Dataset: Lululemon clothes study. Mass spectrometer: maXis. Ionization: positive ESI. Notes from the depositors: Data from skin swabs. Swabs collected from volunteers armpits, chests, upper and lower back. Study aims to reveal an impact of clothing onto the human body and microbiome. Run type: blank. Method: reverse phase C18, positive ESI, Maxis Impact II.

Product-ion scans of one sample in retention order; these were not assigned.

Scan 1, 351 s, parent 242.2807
113.097 20; 142.131 21; 165.051 16; 191.076 22; 207.210 27; 218.076 19; 218.099 36; 220.018 27; 239.228 16; 242.284 100

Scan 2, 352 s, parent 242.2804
85.103 100; 113.059 88; 113.095 24; 179.039 47; 193.947 88; 202.867 65; 208.117 68; 219.106 100; 224.928 76; 225.194 91; 226.226 76

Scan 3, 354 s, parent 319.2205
111.073 10; 167.045 18; 216.892 19; 232.925 16; 236.207 19; 250.874 10; 263.256 17; 269.065 16; 277.144 14; 291.114 16; 299.168 14; 301.217 24; 302.210 13; 308.068 12; 312.833 11; 317.205 13; 317.251 12; 319.224 100

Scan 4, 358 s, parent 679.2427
105.033 16; 253.160 19; 261.111 16; 263.084 18; 269.064 15; 281.090 16; 308.057 16; 337.102 100; 337.133 15; 337.196 14; 338.110 23; 339.155 14; 365.139 68; 366.273 15; 403.251 17; 403.675 17; 418.286 16; 454.386 24; 548.595 15; 618.888 18; 676.371 23; 677.267 15

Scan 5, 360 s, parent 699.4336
127.078 16; 155.139 17; 262.145 13; 323.049 21; 354.197 18; 355.221 14; 382.168 19; 387.155 15; 395.202 16; 395.246 16; 439.328 13; 479.546 15; 479.690 13; 488.281 13; 511.334 14; 522.175 15; 538.197 13; 563.330 13; 607.217 14; 697.338 15; 697.425 51; 699.442 100

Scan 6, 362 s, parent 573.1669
109.100 18; 149.134 13; 165.071 19; 189.086 17; 197.015 15; 215.086 13; 267.153 13; 274.174 13; 303.069 14; 313.283 13; 317.059 15; 345.185 16; 365.104 20; 365.137 28; 406.248 15; 425.246 16; 451.152 13; 513.596 18; 527.270 16; 549.598 17; 563.783 21; 573.169 100

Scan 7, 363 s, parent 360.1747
105.032 27; 105.059 3; 106.035 4; 120.089 3; 137.112 3; 161.992 4; 162.924 3; 163.075 100; 164.079 11; 198.015 3; 220.092 5; 221.115 4; 230.149 3; 231.150 3; 231.856 4; 259.055 3; 279.133 3; 287.074 4; 301.113 3; 323.195 4; 343.146 6; 344.164 3

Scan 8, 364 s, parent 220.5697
104.894 6; 105.013 20; 105.033 100; 105.057 15; 106.039 15; 160.968 15; 160.991 21; 161.097 20; 163.073 13; 164.078 13; 179.000 22; 182.977 12; 197.011 58; 198.018 9; 200.982 6; 201.002 15; 209.065 42; 215.021 59; 215.095 16; 216.019 11; 218.068 33; 219.019 17

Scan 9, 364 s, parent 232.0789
105.033 100; 106.035 12; 140.980 8; 160.993 10; 163.073 24; 173.049 8; 179.003 27; 180.005 11; 185.128 15; 196.985 10; 197.013 33; 197.253 9; 201.115 11; 209.065 24; 215.022 48; 216.031 8; 216.133 5; 218.066 14; 230.046 10

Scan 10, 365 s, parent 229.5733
105.033 100; 106.042 22; 127.075 23; 131.007 21; 143.106 26; 148.978 20; 152.945 22; 160.989 13; 167.009 17; 170.962 27; 179.000 14; 197.014 19; 209.067 35; 209.948 11; 215.020 26; 218.058 27; 219.959 27; 220.991 20

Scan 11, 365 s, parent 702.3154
105.031 4; 154.094 3; 163.075 62; 163.156 3; 164.079 4; 274.175 3; 343.156 15; 344.160 7; 353.201 4; 360.181 6; 365.136 100; 365.336 3; 366.135 6; 366.161 3; 421.175 3; 495.170 4; 511.829 4; 514.278 4; 529.175 4; 551.323 4; 692.312 3; 699.409 5

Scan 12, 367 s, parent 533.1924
163.074 61; 175.074 14; 177.091 20; 237.123 16; 247.169 20; 287.078 14; 301.110 18; 306.037 18; 341.076 15; 352.187 15; 360.246 25; 362.129 100; 363.124 20; 363.203 17; 383.169 17; 403.095 16; 432.696 18; 467.219 16; 503.133 24; 505.755 18; 509.156 16; 520.506 19

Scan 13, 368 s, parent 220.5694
105.034 100; 106.038 34; 113.057 19; 160.990 53; 163.075 22; 178.988 23; 179.006 20; 189.040 27; 197.011 34; 200.069 21; 209.031 22; 209.069 24; 215.020 72; 218.064 24

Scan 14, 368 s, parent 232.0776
105.034 100; 105.068 14; 106.035 27; 160.995 43; 162.028 26; 163.077 39; 163.986 14; 178.998 36; 197.014 18; 198.029 14; 200.061 21; 209.060 36; 209.847 5; 211.026 17; 214.920 12; 215.023 62; 215.162 5; 216.790 10; 217.024 20; 218.068 27; 219.015 8; 221.039 15

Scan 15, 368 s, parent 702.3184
133.089 3; 163.076 41; 163.871 3; 164.079 7; 201.149 3; 333.145 3; 343.151 30; 351.257 3; 353.310 4; 360.181 6; 363.174 3; 365.134 100; 366.132 3; 369.241 3; 427.212 4; 516.240 4; 656.001 3; 656.460 4; 685.376 4; 693.298 4; 700.389 3; 700.474 4

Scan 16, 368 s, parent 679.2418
187.114 10; 257.072 11; 262.868 13; 273.150 14; 307.198 11; 307.257 14; 335.191 11; 337.104 60; 337.207 15; 338.147 13; 342.173 13; 365.137 100; 365.192 12; 366.140 24; 373.208 11; 401.115 11; 451.288 11; 533.269 13; 564.824 13; 613.402 12; 661.344 12; 677.384 17

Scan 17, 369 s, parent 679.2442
99.079 12; 105.033 10; 110.068 13; 155.095 13; 161.064 14; 177.086 10; 223.124 12; 233.162 14; 249.149 14; 312.259 14; 336.980 12; 337.104 34; 339.113 11; 339.181 21; 365.136 100; 366.143 39; 393.239 14; 447.224 11; 509.750 12; 531.955 12; 540.227 12; 604.885 14

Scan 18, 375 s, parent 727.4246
95.088 17; 121.066 22; 131.073 16; 254.143 15; 285.178 22; 289.245 16; 291.233 17; 313.139 15; 342.084 19; 374.710 14; 375.250 13; 434.250 17; 435.351 14; 443.261 13; 616.567 14; 675.449 16; 684.358 15; 685.383 16; 709.393 13; 724.424 18; 725.451 24; 727.433 100

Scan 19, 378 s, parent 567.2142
109.098 21; 145.107 21; 157.090 24; 163.077 25; 226.088 25; 241.172 22; 255.185 23; 258.985 24; 278.172 23; 293.228 29; 298.059 32; 302.106 28; 305.212 28; 323.156 23; 347.102 27; 348.125 23; 449.251 25; 457.196 26; 479.881 24; 481.252 28; 495.250 26; 567.216 100

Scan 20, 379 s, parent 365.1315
121.099 18; 153.090 16; 170.119 17; 173.125 16; 193.094 17; 209.181 10; 217.062 15; 247.081 11; 279.123 7; 292.131 13; 299.116 19; 306.985 10; 307.090 13; 333.250 13; 338.374 22; 341.157 13; 345.888 10; 357.213 11; 363.215 9; 363.246 21; 365.136 100

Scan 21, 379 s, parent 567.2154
109.102 34; 125.132 17; 201.121 20; 252.134 18; 276.938 18; 278.020 19; 291.229 22; 327.200 19; 328.115 27; 347.106 18; 366.243 21; 371.260 26; 397.351 18; 437.294 18; 446.175 22; 453.703 27; 467.185 18; 470.850 23; 472.576 18; 536.226 20; 565.348 24; 567.217 100

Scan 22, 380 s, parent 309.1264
123.888 2; 175.135 10; 209.052 15; 239.105 10; 263.100 14; 273.111 10; 277.880 6; 290.724 5; 291.155 5; 291.900 6; 292.897 7; 294.173 6; 298.163 8; 306.965 7; 307.125 7; 307.153 6; 307.194 10; 309.131 100

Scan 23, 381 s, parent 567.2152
175.051 18; 177.091 21; 197.060 21; 207.081 19; 223.128 25; 347.045 22; 347.112 19; 367.284 18; 375.254 21; 383.126 20; 385.164 18; 386.823 19; 397.156 18; 421.262 22; 473.287 23; 488.053 22; 522.831 19; 547.644 24; 555.328 19; 559.810 21; 565.398 19; 567.219 100

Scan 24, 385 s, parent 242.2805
198.124 100; 213.032 72; 230.079 94

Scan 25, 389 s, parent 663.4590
101.061 27; 128.114 26; 184.072 100; 203.085 23; 306.943 21; 319.219 28; 332.081 29; 337.109 28; 342.117 26; 349.267 25; 365.130 21; 375.192 20; 398.061 20; 400.046 29; 423.179 27; 471.347 22; 479.275 24; 493.346 29; 636.937 23; 647.460 21; 661.357 24; 663.460 70

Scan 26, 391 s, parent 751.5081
233.080 16; 237.086 21; 241.036 19; 255.080 16; 353.178 21; 399.262 19; 438.965 22; 494.266 20; 497.815 25; 510.113 19; 516.312 21; 551.257 19; 562.314 17; 570.332 19; 570.375 19; 625.221 18; 641.423 18; 687.635 18; 703.116 18; 735.403 26; 749.438 17; 751.513 100

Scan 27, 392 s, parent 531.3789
149.061 79; 226.061 100; 245.141 67; 254.870 79; 271.241 76; 293.115 70; 321.251 67; 323.199 67; 339.008 76; 365.184 70; 381.233 97; 405.430 67; 433.292 88; 465.314 97; 483.794 67; 487.304 67; 493.355 91; 497.228 73; 511.346 94; 514.567 70; 525.310 73; 529.311 73

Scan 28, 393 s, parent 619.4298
123.042 50; 173.133 65; 191.098 58; 199.106 60; 261.111 56; 287.132 69; 333.945 42; 334.203 50; 375.979 71; 382.163 69; 392.850 50; 437.023 48; 447.261 46; 458.321 44; 489.131 48; 540.018 50; 541.000 42; 561.356 75; 577.230 56; 586.487 100; 599.995 54; 616.794 46

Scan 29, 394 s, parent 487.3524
113.097 69; 133.092 100; 184.889 71; 203.188 54; 220.154 80; 227.054 54; 237.162 69; 238.994 77; 257.197 54; 299.109 43; 317.173 86; 324.855 63; 347.212 46; 353.834 80; 367.257 66; 393.284 63; 425.304 63; 427.269 63; 430.953 69; 431.234 63; 450.675 71; 482.288 46

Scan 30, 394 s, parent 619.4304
113.061 57; 161.094 77; 183.134 52; 209.149 61; 213.096 61; 233.825 57; 241.086 61; 246.859 55; 247.134 68; 273.173 57; 278.867 77; 293.177 61; 297.805 68; 301.144 55; 329.969 52; 348.222 57; 453.241 64; 457.976 61; 505.267 55; 560.728 55; 594.370 64; 617.383 100

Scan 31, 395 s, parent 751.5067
83.051 13; 133.082 18; 169.092 18; 204.017 18; 253.112 16; 279.167 16; 281.213 14; 293.146 20; 313.280 15; 337.101 14; 379.114 13; 385.159 15; 419.317 13; 425.263 16; 437.210 14; 449.289 16; 454.114 13; 454.743 15; 510.262 14; 645.830 18; 749.500 14; 751.517 100

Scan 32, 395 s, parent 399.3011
129.090 60; 144.092 60; 168.022 38; 193.152 34; 215.072 53; 264.151 68; 281.811 38; 287.155 45; 343.179 64; 347.684 13; 365.169 53; 381.172 45; 383.258 36; 397.295 100

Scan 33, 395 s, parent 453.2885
109.103 21; 145.045 20; 170.991 24; 171.100 26; 183.212 22; 242.098 18; 262.135 20; 289.162 21; 296.202 16; 326.282 21; 327.214 22; 345.137 19; 406.995 17; 411.920 17; 419.019 15; 430.714 16; 437.231 22; 446.247 22; 450.781 20; 451.288 17; 453.289 100

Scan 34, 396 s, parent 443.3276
89.058 66; 126.065 66; 162.132 55; 171.103 58; 175.117 87; 207.064 92; 234.951 66; 261.179 66; 265.256 66; 292.942 66; 317.177 58; 341.142 68; 367.368 74; 388.046 68; 395.092 55; 419.187 55; 423.082 63; 424.032 79; 425.190 47; 441.247 100; 441.333 68; 441.774 50

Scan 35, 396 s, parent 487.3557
85.103 14; 89.046 17; 99.045 13; 133.076 13; 197.144 16; 201.143 14; 209.052 16; 267.086 17; 273.141 17; 293.894 16; 295.090 18; 301.141 18; 308.149 16; 328.195 13; 330.229 18; 336.246 16; 352.214 15; 363.664 24; 390.840 14; 438.778 13; 485.290 14; 487.361 100

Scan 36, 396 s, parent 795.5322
190.920 12; 197.139 13; 229.156 15; 232.084 12; 280.770 12; 299.068 11; 345.138 10; 369.172 11; 401.032 14; 407.213 11; 419.293 13; 451.153 13; 485.053 12; 488.898 11; 528.255 13; 567.270 11; 690.920 18; 758.302 17; 760.420 14; 792.583 15; 793.487 24; 795.543 100

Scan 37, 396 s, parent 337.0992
105.997 4; 141.053 17; 175.072 11; 256.839 17; 276.849 15; 277.217 19; 279.783 4; 293.208 11; 321.251 11; 332.931 13; 337.103 100

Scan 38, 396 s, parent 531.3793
118.051 10; 189.165 10; 246.193 12; 284.274 15; 293.204 12; 303.187 13; 309.202 12; 336.999 9; 339.306 10; 386.329 16; 417.167 17; 430.987 11; 453.165 13; 460.494 16; 461.024 13; 472.815 17; 493.126 13; 495.348 10; 498.607 19; 510.488 17; 521.830 13; 531.386 100

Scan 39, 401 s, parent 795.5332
183.036 5; 184.895 5; 218.205 6; 242.014 5; 248.190 6; 296.809 5; 351.257 5; 459.264 7; 485.153 5; 523.546 5; 562.267 5; 585.369 5; 595.915 6; 622.764 5; 723.851 6; 731.458 5; 754.899 6; 774.559 5; 780.551 6; 791.567 10; 793.494 6; 795.541 100

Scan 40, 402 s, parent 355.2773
171.170 15; 174.019 8; 215.092 8; 217.056 9; 218.026 9; 277.144 10; 285.979 4; 288.889 12; 289.048 10; 311.911 14; 317.084 11; 320.858 11; 331.297 18; 332.041 11; 351.724 7; 353.126 12; 353.154 12; 353.197 13; 353.231 8; 353.275 8; 355.281 100

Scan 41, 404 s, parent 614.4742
89.059 19; 99.118 18; 113.131 19; 117.094 15; 127.149 14; 133.086 29; 135.116 17; 175.109 14; 182.124 18; 217.083 15; 221.136 18; 268.180 15; 301.161 14; 325.197 35; 359.041 15; 391.201 15; 404.263 17; 430.829 19; 433.275 14; 592.715 23; 597.458 30; 614.478 100

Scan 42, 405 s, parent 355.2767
99.078 13; 160.950 8; 208.919 8; 249.887 12; 251.101 10; 253.179 7; 263.078 8; 290.910 9; 300.026 8; 313.189 9; 313.270 6; 337.206 6; 338.898 11; 349.308 7; 350.314 12; 353.096 5; 353.160 18; 355.280 100

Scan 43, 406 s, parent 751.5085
109.102 8; 147.115 5; 171.022 4; 211.101 7; 239.086 4; 244.122 4; 267.160 7; 279.902 4; 282.129 4; 291.206 5; 351.257 5; 386.187 7; 395.245 4; 397.172 6; 411.192 4; 468.218 4; 539.070 4; 599.342 4; 624.669 6; 624.753 4; 748.419 6; 751.516 100

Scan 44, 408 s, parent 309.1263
143.104 48; 162.909 50; 188.905 64; 191.082 43; 195.078 14; 223.122 71; 239.034 79; 247.241 33; 259.861 45; 267.867 100; 268.761 93; 287.169 67; 290.017 62; 307.163 50

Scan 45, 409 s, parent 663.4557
177.120 82; 187.114 74; 204.145 76; 249.148 76; 313.217 53; 317.070 71; 319.262 71; 337.104 74; 338.103 76; 365.126 61; 402.097 100; 431.234 53; 465.241 50; 480.309 53; 490.316 76; 574.769 55; 598.041 58; 610.765 53; 621.477 55; 631.992 63; 645.070 71; 660.528 76

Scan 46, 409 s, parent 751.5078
184.072 12; 190.147 15; 201.025 12; 231.150 11; 310.277 11; 413.214 14; 421.297 12; 423.196 17; 448.779 12; 465.215 13; 468.080 11; 522.635 15; 541.755 12; 593.370 12; 634.297 12; 636.264 12; 636.691 11; 668.660 22; 681.388 14; 749.410 13; 749.498 13; 751.518 100

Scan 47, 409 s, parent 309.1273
90.977 6; 98.960 6; 184.862 7; 201.864 8; 203.142 6; 212.919 8; 220.136 6; 232.169 6; 249.910 10; 261.121 10; 275.885 5; 278.864 8; 289.214 5; 293.241 3; 293.845 7; 309.129 100

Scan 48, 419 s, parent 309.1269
85.101 11; 128.954 19; 141.096 24; 143.106 28; 154.015 21; 159.021 13; 165.166 21; 191.178 19; 210.009 25; 229.005 25; 230.875 18; 258.905 18; 272.870 20; 290.065 15; 292.846 16; 303.121 18; 307.216 13; 307.240 16; 309.130 100

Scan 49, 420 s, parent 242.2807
92.969 24; 206.923 20; 242.282 100

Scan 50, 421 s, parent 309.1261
95.088 13; 117.088 10; 143.104 9; 175.135 23; 225.102 6; 275.172 9; 275.218 13; 284.170 14; 293.214 20; 293.242 10; 293.279 9; 306.222 5; 307.111 9; 307.214 13; 309.130 100

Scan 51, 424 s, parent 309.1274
171.017 8; 218.865 12; 219.195 12; 307.191 9; 309.130 100

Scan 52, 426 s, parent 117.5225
116.978 96; 117.090 100

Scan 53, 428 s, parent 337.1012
145.009 4; 186.904 9; 190.966 11; 243.097 10; 254.829 11; 275.201 10; 277.058 9; 279.083 11; 292.870 13; 310.383 7; 310.699 3; 324.088 2; 335.247 11; 337.103 100

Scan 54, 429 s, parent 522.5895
165.166 8; 185.028 12; 211.142 8; 222.967 11; 270.311 13; 276.240 8; 277.170 7; 293.214 10; 293.835 9; 298.355 7; 336.819 16; 399.111 10; 405.226 8; 433.774 12; 443.424 10; 480.484 13; 499.959 9; 506.217 8; 507.495 9; 508.505 8; 520.616 7; 522.595 100

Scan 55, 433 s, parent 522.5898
209.118 45; 249.174 43; 270.320 98; 277.900 47; 277.930 100; 298.248 53; 299.367 84; 327.195 47; 329.325 51; 353.276 49; 412.235 47; 429.120 49; 462.732 45; 465.727 49; 472.291 59; 475.199 45; 480.222 51; 499.265 53; 507.365 45; 507.531 88; 514.328 67; 520.580 76

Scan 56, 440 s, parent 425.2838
176.104 16; 183.117 14; 213.084 15; 238.898 4; 239.074 17; 267.108 11; 299.205 15; 303.180 7; 310.839 16; 335.220 14; 362.889 6; 389.773 14; 404.692 10; 409.256 12; 425.285 100

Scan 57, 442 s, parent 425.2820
141.098 5; 149.059 3; 187.149 8; 237.141 8; 258.818 4; 278.202 6; 300.347 1; 365.024 5; 392.676 3; 413.093 5; 417.752 4; 420.737 4; 425.287 100

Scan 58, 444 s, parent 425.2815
187.005 81; 193.099 61; 225.215 52; 249.041 52; 303.062 74; 335.049 52; 342.825 58; 368.713 52; 397.787 100; 409.313 100; 413.744 77; 414.287 71; 423.261 61

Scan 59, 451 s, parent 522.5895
222.138 4; 260.863 4; 269.303 2; 270.316 4; 298.343 11; 345.234 2; 362.753 4; 368.709 2; 385.296 2; 388.175 3; 460.772 3; 487.586 2; 488.290 2; 490.326 3; 492.714 3; 501.322 3; 503.765 5; 507.486 4; 516.249 2; 519.844 3; 520.577 4; 522.596 100

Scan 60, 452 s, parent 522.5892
87.045 53; 184.879 30; 192.901 33; 197.967 32; 209.104 45; 239.084 42; 240.910 32; 270.315 100; 281.000 29; 298.348 33; 299.350 38; 357.157 41; 417.159 30; 424.373 36; 457.670 27; 479.233 53; 482.985 45; 503.859 38; 519.372 47; 520.371 29; 520.489 33; 520.575 42
